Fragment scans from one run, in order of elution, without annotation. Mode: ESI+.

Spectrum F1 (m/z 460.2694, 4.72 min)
415.2180 (40), 415.1688 (24), 414.1633 (161), 409.1557 (117), 392.1505 (125), 391.1460 (595), 373.1399 (26), 231.2511 (81), 230.2481 (389), 147.0670 (21), 135.0805 (238), 133.0666 (87), 120.0889 (125), 119.0858 (999), 107.0870 (51)

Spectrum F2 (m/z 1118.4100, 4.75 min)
564.2053 (44), 563.1919 (108), 417.1541 (56), 400.1549 (41), 399.1440 (182), 384.1254 (33), 381.1348 (54), 368.1300 (40), 367.1172 (129), 339.1234 (70), 308.1039 (24), 307.0970 (57), 279.1058 (29), 246.0845 (102), 245.0807 (736), 217.0890 (32), 191.0721 (28), 181.0495 (52), 167.0704 (124), 148.0474 (88), 147.0440 (999), 119.0494 (90), 91.0558 (46)

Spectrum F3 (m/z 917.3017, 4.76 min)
573.2144 (126), 546.1954 (37), 545.1921 (79), 399.1501 (21), 381.1327 (99), 371.1176 (38), 370.1403 (21), 369.1328 (106), 366.1525 (36), 351.1289 (55), 349.1131 (93), 337.1112 (38), 321.1173 (20), 245.0848 (41), 207.0687 (43), 193.0879 (20), 191.0717 (20), 181.0527 (51), 167.0727 (46), 161.0599 (80), 148.0476 (65), 147.0441 (999), 119.0492 (135), 105.0710 (23), 91.0555 (48)

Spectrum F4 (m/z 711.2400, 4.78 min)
599.5108 (38), 355.1196 (31), 325.1126 (44), 223.0605 (83), 207.0677 (22), 194.0921 (49), 193.0860 (533), 191.0737 (40), 175.0415 (46), 167.0727 (70), 162.0634 (117), 161.0597 (999), 147.0440 (392), 137.0612 (36), 134.0699 (39), 133.0649 (396), 119.0504 (35), 107.0502 (23), 105.0703 (185), 81.0709 (29)

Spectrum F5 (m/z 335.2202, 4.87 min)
335.2250 (999), 319.2308 (30), 295.1056 (33), 225.0242 (38), 222.8290 (26), 207.0131 (110), 123.1182 (27), 119.0869 (37), 109.1030 (31), 107.0872 (33), 95.0867 (58), 85.9886 (27), 83.0866 (33), 81.0708 (45), 79.0553 (39)

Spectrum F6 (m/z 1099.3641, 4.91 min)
545.1882 (22), 399.1460 (30), 397.1364 (58), 381.1414 (60), 372.1222 (49), 371.1124 (228), 369.1401 (39), 367.1188 (34), 366.1541 (42), 366.1120 (30), 365.1075 (65), 351.1267 (36), 350.1168 (43), 349.1071 (107), 337.1123 (40), 313.1132 (44), 245.0843 (63), 184.0762 (39), 181.0497 (122), 167.0717 (30), 148.0493 (93), 147.0440 (999), 119.0508 (167), 91.0555 (52)

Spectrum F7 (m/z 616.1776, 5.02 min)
616.1767 (999), 559.1794 (22), 558.1664 (231), 557.1633 (491), 499.1537 (56), 498.1505 (123), 147.0458 (22)

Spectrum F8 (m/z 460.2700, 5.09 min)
415.2196 (63), 407.3598 (80), 389.3404 (90), 281.1436 (72), 263.1322 (24), 136.0851 (21), 135.1183 (25), 135.0822 (267), 133.1024 (25), 133.0665 (320), 129.0563 (22), 123.1180 (23), 121.1031 (56), 120.0890 (119), 119.0858 (999), 113.0614 (56), 109.1028 (53), 107.0871 (100), 95.0870 (77), 93.0712 (43), 81.0713 (77)

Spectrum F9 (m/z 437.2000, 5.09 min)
371.1699 (999), 369.2043 (134), 184.0759 (515), 149.0242 (165), 141.1358 (123), 123.1183 (152), 109.1024 (157), 105.8666 (108), 97.1026 (142), 95.0866 (135), 93.0714 (145), 81.0711 (200)

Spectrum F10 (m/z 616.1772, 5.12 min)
616.1768 (999), 559.1796 (28), 558.1667 (221), 557.1631 (470), 499.1534 (42), 498.1498 (100), 437.2088 (21), 286.9931 (10), 105.0710 (12), 87.0454 (10)

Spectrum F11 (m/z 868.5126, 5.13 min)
544.1571 (61), 543.3237 (193), 543.2528 (30), 543.1474 (195), 542.3210 (659), 484.2510 (183), 483.2483 (587), 359.2574 (22), 337.2790 (61), 146.9838 (258), 105.1119 (58), 104.1074 (999), 86.0979 (164)

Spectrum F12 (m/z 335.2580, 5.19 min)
319.2307 (118), 317.2502 (71), 317.2175 (63), 301.2207 (144), 294.2039 (390), 291.1986 (56), 261.2253 (182), 243.2130 (47), 175.1500 (61), 173.1351 (133), 163.1500 (63), 161.1344 (148), 159.1181 (53), 149.1349 (138), 149.0254 (132), 147.1186 (160), 145.1024 (66), 137.1335 (49), 135.1169 (243), 133.1030 (193), 131.0870 (164), 123.1174 (212), 121.1029 (342), 119.0858 (211), 111.0818 (51), 109.1016 (465), 107.0860 (433), 105.0704 (208), 97.1025 (100), 96.0901 (47), 95.0860 (928), 93.0704 (557), 91.0556 (153), 83.0862 (197), 81.0705 (999), 79.0548 (287)

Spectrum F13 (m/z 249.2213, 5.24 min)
249.2252 (976), 232.2175 (75), 231.2105 (389), 193.1591 (68), 191.1793 (66), 179.1432 (145), 177.1664 (152), 175.1483 (105), 165.1274 (221), 163.1481 (82), 161.1346 (179), 153.1273 (94), 149.1327 (71), 147.1189 (85), 137.1344 (54), 135.1169 (143), 133.1012 (135), 133.0649 (999), 123.1185 (86), 123.0805 (71), 121.1014 (209), 119.0857 (128), 109.1015 (141), 109.0664 (59), 107.0859 (189), 105.0702 (133), 97.1016 (160), 97.0652 (286), 95.0860 (292), 95.0506 (71), 93.0704 (143), 91.0556 (47), 83.0862 (63), 83.0506 (50), 81.0705 (226), 79.0549 (93)

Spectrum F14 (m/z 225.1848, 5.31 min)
225.1886 (952), 208.1810 (70), 208.0601 (161), 207.1777 (354), 189.1640 (118), 180.0681 (78), 179.1798 (161), 165.1664 (113), 158.0835 (113), 149.1323 (102), 141.0930 (93), 137.1343 (76), 135.1169 (122), 133.1030 (76), 129.1277 (261), 127.0757 (138), 123.1186 (225), 123.0822 (108), 121.1014 (141), 119.0872 (71), 119.0509 (99), 113.0601 (277), 111.1171 (109), 109.1016 (384), 107.0871 (99), 99.0456 (221), 97.1017 (217), 97.0653 (359), 95.0860 (406), 93.0714 (88), 90.9773 (142), 85.1020 (111), 85.0663 (102), 85.0290 (714), 83.0862 (999), 81.0705 (316)

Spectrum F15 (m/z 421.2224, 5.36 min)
421.2196 (999), 375.2534 (17), 342.2697 (211), 341.2662 (762), 341.2077 (23), 331.2631 (60), 321.1492 (34), 179.1455 (32), 146.9838 (35), 95.0871 (24), 81.0714 (25)

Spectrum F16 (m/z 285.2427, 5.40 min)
269.2523 (151), 268.3044 (492), 251.2043 (161), 249.2211 (283), 239.2408 (200), 237.1015 (277), 231.2148 (328), 221.2295 (160), 179.1448 (137), 175.1506 (181), 171.0141 (778), 161.1325 (264), 155.0210 (145), 153.1292 (146), 151.1503 (172), 151.1133 (143), 149.1326 (331), 147.1171 (320), 137.1327 (252), 135.1186 (400), 133.1016 (260), 123.1172 (391), 121.1016 (361), 113.0978 (174), 111.1172 (380), 109.1015 (984), 107.0872 (241), 99.0810 (302), 97.1017 (818), 96.0901 (131), 95.0861 (999), 93.0713 (192), 85.1027 (175), 85.0654 (397), 83.0861 (825), 81.0713 (819)

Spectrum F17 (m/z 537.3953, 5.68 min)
537.3947 (999), 369.2136 (8)

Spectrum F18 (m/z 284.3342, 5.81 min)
284.3357 (999), 267.2152 (11), 251.2028 (6), 159.1188 (9), 145.1030 (9), 123.1181 (5), 116.1083 (8), 109.1016 (18), 95.0870 (9), 83.0869 (10), 81.0712 (12)

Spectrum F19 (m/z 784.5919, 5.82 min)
784.6022 (65), 698.5403 (52), 697.5369 (104), 309.2787 (29), 277.1796 (22), 185.0768 (56), 184.0733 (999), 124.9999 (58), 86.0970 (106)

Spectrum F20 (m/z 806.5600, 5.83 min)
806.5676 (45), 747.4921 (36), 667.4547 (20), 625.5153 (23), 623.5002 (50), 609.4507 (32), 335.2580 (46), 219.1743 (27), 185.0769 (62), 184.0733 (999), 146.9817 (190), 124.9999 (61), 107.0870 (23), 95.0869 (41), 86.0970 (187), 81.0705 (40)

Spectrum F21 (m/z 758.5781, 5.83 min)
758.5873 (108), 684.5535 (20), 672.5251 (63), 671.5219 (121), 185.0768 (53), 184.0733 (999), 125.0000 (46), 86.0970 (83)

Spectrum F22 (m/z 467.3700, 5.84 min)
467.3711 (999), 451.3368 (7), 448.1550 (5), 423.3267 (6), 369.3618 (22), 368.3521 (194), 368.3084 (10), 339.2949 (32), 337.2774 (8), 328.3275 (23), 312.3019 (10), 311.2941 (129), 175.1516 (6), 169.0285 (26), 149.1345 (5), 147.1180 (7), 135.1181 (11), 133.0875 (10), 123.1186 (28), 121.1028 (25), 113.0009 (7), 109.1028 (33), 109.0964 (5), 107.0867 (8), 102.0929 (51), 97.1023 (18), 95.0869 (33), 93.0714 (8), 89.0612 (24), 87.0929 (9), 85.1024 (12), 85.0774 (9), 85.0661 (9), 84.0819 (8), 83.0867 (12), 81.0706 (39)

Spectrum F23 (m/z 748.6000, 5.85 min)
748.6080 (654), 691.4268 (36), 661.5212 (29), 660.5232 (45), 567.4366 (36), 500.3933 (42), 499.3816 (41), 498.3780 (126), 488.3947 (141), 487.3830 (75), 486.3782 (286), 484.3640 (48), 480.3686 (80), 470.3838 (67), 469.3708 (31), 468.3674 (117), 277.1793 (41), 237.1523 (83), 236.1491 (999), 222.1333 (61), 184.0731 (44), 162.1119 (45), 146.9817 (67), 144.1019 (161), 137.0602 (34), 133.0854 (27), 130.0863 (122), 109.1012 (27), 102.0678 (37), 102.0553 (45), 95.0859 (44), 87.0920 (33), 86.0966 (30), 85.0762 (27), 84.0813 (127), 81.0704 (47)

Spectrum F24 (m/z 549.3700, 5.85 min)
549.3768 (999), 533.3819 (48), 533.2908 (103), 532.3691 (447), 531.3653 (932), 487.3855 (31), 453.3706 (90), 421.1830 (43), 365.2352 (123), 349.1091 (29), 338.8993 (23), 336.1071 (24), 298.3489 (29), 245.0151 (28), 177.0567 (35), 158.8539 (20), 156.1397 (29), 135.1187 (36), 125.0972 (22), 119.0867 (36), 109.1023 (41), 95.0870 (123), 93.0712 (33), 87.0926 (21), 85.0773 (35), 83.0867 (43), 81.0709 (41)

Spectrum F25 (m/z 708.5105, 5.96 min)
665.4607 (38), 664.4568 (214), 663.4532 (339), 609.3987 (38), 608.3941 (232), 607.3909 (432), 597.4854 (51), 553.3351 (37), 552.3315 (219), 551.3282 (459), 497.2717 (62), 496.2691 (408), 495.2657 (999), 474.3788 (104), 472.3630 (56), 456.3679 (57), 454.3513 (32), 441.2076 (26), 440.2064 (202), 439.2031 (581), 384.1440 (93), 383.1405 (317), 328.0799 (22), 327.0779 (114), 236.1490 (281), 144.1020 (46), 134.9818 (87), 89.0602 (31), 81.0704 (21)

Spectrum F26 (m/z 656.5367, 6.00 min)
639.5165 (33), 605.4926 (22), 467.3829 (73), 321.1720 (74), 313.3097 (39), 313.2781 (129), 293.2137 (32), 273.0748 (24), 251.0953 (92), 233.1773 (27), 229.1453 (20), 221.1402 (29), 177.1123 (187), 177.0561 (27), 175.1348 (30), 168.1082 (27), 146.0952 (33), 134.0906 (31), 133.0860 (545), 131.0719 (23), 124.0823 (60), 117.0927 (199), 115.0768 (56), 109.1023 (30), 107.0713 (25), 102.0692 (64), 97.1027 (75), 95.0866 (26), 90.0639 (45), 89.0602 (999), 87.0455 (110), 85.1026 (190), 83.0869 (84), 81.0709 (33), 80.0558 (55)

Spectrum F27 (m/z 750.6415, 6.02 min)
500.4029 (32), 499.3929 (26), 498.3784 (110), 495.2748 (34), 489.3968 (89), 488.3938 (292), 487.3912 (35), 486.3785 (73), 482.3955 (27), 480.3687 (67), 471.3877 (42), 470.3833 (148), 468.3772 (43), 237.1524 (117), 236.1491 (999), 236.1160 (32), 184.0736 (42), 162.1125 (49), 146.9837 (36), 144.1039 (153), 133.0877 (39), 130.0878 (24), 117.0914 (42), 102.0690 (26), 95.0870 (28), 89.0725 (27), 89.0612 (36), 88.0964 (59), 88.0763 (48), 87.0923 (800), 87.0454 (30), 86.0979 (35), 85.0775 (35), 84.0821 (23), 81.0711 (27)

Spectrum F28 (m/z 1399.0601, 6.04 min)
738.6135 (32), 737.6116 (456), 736.6082 (999), 575.5043 (22), 499.3788 (32), 498.3789 (118), 480.3687 (72), 475.3832 (86), 474.3788 (337), 457.3738 (39), 456.3685 (149), 237.1522 (68), 236.1492 (751), 162.1125 (33), 144.1019 (125)

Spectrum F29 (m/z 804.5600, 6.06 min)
804.5534 (89), 747.4913 (58), 746.4847 (39), 745.4786 (76), 623.5007 (82), 622.4904 (77), 621.4854 (147), 601.5273 (26), 599.5138 (20), 465.2456 (22), 314.2816 (20), 313.2744 (48), 293.2154 (22), 185.0797 (40), 184.0734 (999), 184.0509 (31), 177.1144 (20), 146.9818 (371), 146.0957 (25), 142.1340 (41), 142.0993 (20), 141.1150 (21), 133.0874 (29), 125.0001 (56), 124.0822 (36), 121.1028 (27), 117.0915 (40), 109.1028 (28), 102.0689 (26), 97.0776 (23), 95.0861 (45), 89.0611 (26), 87.0454 (20), 86.0970 (274), 81.0705 (50)

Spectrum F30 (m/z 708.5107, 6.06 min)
665.4600 (38), 664.4565 (223), 663.4533 (362), 609.3979 (40), 608.3943 (242), 607.3907 (470), 598.4883 (52), 597.4849 (153), 575.5029 (41), 553.3366 (34), 552.3315 (224), 551.3282 (517), 497.2722 (55), 496.2690 (400), 495.2657 (999), 474.3785 (120), 472.3630 (63), 456.3684 (53), 454.3520 (37), 440.2061 (183), 439.2031 (528), 384.1439 (82), 383.1405 (273), 328.0798 (21), 327.0775 (109), 236.1491 (268), 144.1018 (42), 134.9818 (216), 95.0860 (36), 81.0705 (35)

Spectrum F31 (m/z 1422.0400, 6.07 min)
760.5962 (224), 759.5928 (710), 758.5895 (998), 736.6218 (56), 685.5569 (103), 684.5537 (199), 673.5274 (168), 672.5256 (606), 671.5212 (999), 599.5160 (50), 474.3865 (22), 416.2926 (42), 415.2895 (103), 393.3071 (46), 391.2894 (48), 236.1511 (21), 184.0732 (196), 113.0600 (75), 86.0978 (21), 85.0297 (41)

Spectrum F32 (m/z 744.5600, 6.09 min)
672.5527 (166), 670.5443 (57), 659.5215 (834), 658.5093 (146), 657.5077 (338), 576.5161 (78), 575.5041 (151), 417.3022 (33), 377.2725 (53), 195.0037 (37), 190.1220 (42), 185.0795 (78), 184.0734 (999), 177.1140 (28), 175.1350 (31), 170.0597 (62), 168.1086 (29), 133.0877 (110), 130.0877 (28), 125.0016 (69), 124.0817 (32), 117.0927 (94), 113.0613 (83), 109.1027 (93), 102.0689 (61), 97.1018 (46), 95.0871 (85), 89.0611 (106), 87.0453 (61), 86.0971 (104), 85.0293 (45), 84.0817 (29), 83.0866 (34), 83.0615 (32), 81.0712 (58), 80.0558 (79)

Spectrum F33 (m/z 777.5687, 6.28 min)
777.5688 (999), 719.4755 (52), 615.8941 (9), 596.4796 (18), 595.4664 (86), 554.3858 (12), 236.1513 (26), 233.1785 (12), 221.1423 (11), 190.1223 (19), 185.0796 (13), 184.0731 (224), 177.1139 (37), 175.1354 (33), 168.1098 (46), 146.9817 (188), 146.0956 (34), 133.0876 (49), 124.0808 (71), 121.1028 (15), 117.0926 (80), 115.0767 (15), 105.0710 (11), 102.0690 (54), 102.0635 (8), 95.0868 (30), 93.0713 (15), 89.0612 (47), 89.0563 (8), 87.0633 (15), 87.0454 (45), 86.0970 (88), 83.0867 (10), 81.0713 (31), 80.0556 (32), 79.0553 (10)

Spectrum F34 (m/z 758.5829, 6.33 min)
758.5887 (163), 685.5570 (27), 684.5534 (51), 672.5248 (134), 671.5216 (250), 415.2810 (27), 236.1491 (20), 185.0768 (59), 184.0733 (999), 124.9999 (51), 113.0599 (29), 86.0969 (101)

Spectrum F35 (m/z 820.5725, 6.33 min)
736.6138 (999), 498.3873 (112), 474.3898 (473), 456.3770 (122), 336.2665 (136), 335.2578 (653), 262.2572 (395), 261.2239 (105), 236.1491 (683), 190.1226 (182), 184.0734 (980), 177.1144 (152), 175.1353 (145), 168.1091 (119), 161.1346 (108), 158.1190 (113), 146.0952 (131), 135.1179 (154), 133.0878 (423), 124.0823 (372), 121.1023 (280), 117.0928 (614), 115.0767 (330), 110.1055 (112), 109.1026 (172), 107.0868 (168), 102.0680 (652), 95.0870 (342), 93.0714 (120), 89.0612 (406), 87.0638 (118), 87.0454 (297), 86.0978 (117), 81.0713 (377), 80.0557 (115), 79.0554 (140)

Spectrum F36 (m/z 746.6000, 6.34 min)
746.5900 (702), 673.5714 (143), 672.5519 (196), 661.5403 (108), 660.5237 (574), 659.5224 (999), 575.5134 (37), 496.3607 (26), 486.3889 (115), 484.3721 (35), 377.2716 (33), 353.2344 (26), 236.1492 (211), 222.2769 (26), 222.1369 (46), 190.1217 (43), 184.0734 (323), 177.1142 (30), 175.1345 (49), 168.1089 (31), 146.0950 (54), 144.1031 (26), 133.0874 (95), 130.0879 (137), 124.0820 (51), 117.0917 (72), 113.0611 (103), 102.0689 (53), 102.0564 (36), 95.0863 (27), 89.0611 (124), 87.0452 (46), 85.0296 (55), 84.0823 (157), 81.0712 (29), 80.0555 (38)

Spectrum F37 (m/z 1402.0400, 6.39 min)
697.5584 (65), 696.5397 (114), 547.4843 (46), 535.4940 (80), 534.4897 (170), 518.4908 (77), 517.4798 (90), 516.4764 (197), 280.2682 (70), 272.2619 (44), 263.2564 (297), 262.2528 (999), 262.2266 (50), 250.2536 (70), 245.2297 (44), 135.1186 (39), 121.1027 (39), 119.0866 (23), 107.0872 (41), 95.0872 (49), 94.0664 (23), 93.0709 (21), 81.0713 (50)

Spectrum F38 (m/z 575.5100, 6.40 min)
575.5065 (999), 447.3564 (38), 396.7483 (38), 278.2227 (74), 277.2206 (174), 263.2412 (128), 249.2229 (35), 239.2401 (64), 161.1343 (56), 149.1341 (70), 137.1340 (59), 133.1030 (63), 123.1186 (151), 121.1030 (133), 110.1070 (37), 109.1028 (250), 107.0871 (141), 105.0711 (37), 97.1026 (78), 97.0660 (31), 96.0902 (51), 95.0870 (622), 93.0714 (158), 91.0553 (64), 85.1024 (153), 83.0870 (197), 83.0829 (36), 81.0705 (545), 79.0553 (70)

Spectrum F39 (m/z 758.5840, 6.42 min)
758.5889 (195), 685.5565 (33), 684.5535 (62), 673.5290 (24), 672.5250 (178), 671.5219 (332), 415.2812 (33), 185.0768 (55), 184.0733 (999), 125.0000 (44), 113.0600 (34), 86.0970 (97)

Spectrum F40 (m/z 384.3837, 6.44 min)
384.3835 (999), 368.3683 (185), 367.3643 (576), 366.3782 (155), 240.2486 (37), 180.2185 (37), 141.8564 (36), 135.1180 (60), 111.1183 (46), 109.1026 (82), 107.0876 (35), 97.1027 (154), 95.0870 (222), 85.1026 (162), 83.0868 (151), 81.0712 (88)

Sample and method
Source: Zea mays
Instrument: Q-Exactive
Study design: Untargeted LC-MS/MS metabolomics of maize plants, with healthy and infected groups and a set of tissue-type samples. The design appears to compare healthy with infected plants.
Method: Q-Exactive LC-MS/MS
Health: healthy
Dataset: 3D-Maize I
